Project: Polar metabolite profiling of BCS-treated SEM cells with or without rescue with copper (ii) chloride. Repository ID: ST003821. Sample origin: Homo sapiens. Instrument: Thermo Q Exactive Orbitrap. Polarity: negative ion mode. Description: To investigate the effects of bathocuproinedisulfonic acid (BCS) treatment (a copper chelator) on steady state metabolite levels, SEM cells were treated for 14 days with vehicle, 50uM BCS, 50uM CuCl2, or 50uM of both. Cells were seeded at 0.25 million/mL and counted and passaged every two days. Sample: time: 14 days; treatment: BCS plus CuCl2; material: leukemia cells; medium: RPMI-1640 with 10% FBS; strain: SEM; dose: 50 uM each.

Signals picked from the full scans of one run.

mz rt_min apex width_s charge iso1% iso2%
211.025 9.54 6.0e5 13 - - -
372.971 9.54 5.2e5 10 1 8 4
334.076 9.54 5.0e5 38 - - -
377.073 9.54 4.9e5 13 - - -
177.041 9.54 4.1e5 9 - - -
396.970 9.54 4.1e5 15 - - -
272.041 9.54 4.0e5 15 - - -
287.041 9.54 3.7e5 19 - - -
167.035 9.54 3.7e5 36 - - -
265.083 9.54 3.6e5 9 - - -
407.084 9.54 3.2e5 16 - - -
157.014 9.54 3.0e5 13 - - -
189.041 9.54 2.9e5 13 - - -
365.073 9.54 2.8e5 10 - - -
292.068 9.54 2.7e5 12 - - -
347.062 9.54 2.5e5 51 - - -
345.083 9.54 2.5e5 9 - - -
353.037 9.54 2.4e5 9 - - -
163.113 9.54 2.4e5 524 - - -
396.998 9.54 2.4e5 4 - - -
337.042 9.54 2.3e5 9 - - -
205.036 9.54 2.2e5 21 - - -
410.102 9.54 2.2e5 38 - - -
205.160 9.54 2.1e5 281 - - -
317.052 9.54 2.1e5 37 - - -
186.026 9.54 2.0e5 13 - - -
349.020 9.54 2.0e5 9 1 13 -
249.062 9.54 2.0e5 12 - - -
359.045 9.54 1.9e5 8 - - -
321.096 9.54 1.9e5 9 - - -
142.015 9.54 1.8e5 15 - - -
399.057 9.54 1.7e5 13 - - -
137.036 9.54 1.6e5 43 - - -
294.055 9.54 1.6e5 9 - - -
245.971 9.54 1.4e5 9 - - -
185.046 9.54 1.4e5 27 - - -
531.976 9.54 1.3e5 10 - - -
463.052 9.54 1.3e5 13 - - -
396.199 9.54 1.2e5 7 - - -
377.031 9.54 1.2e5 6 - - -
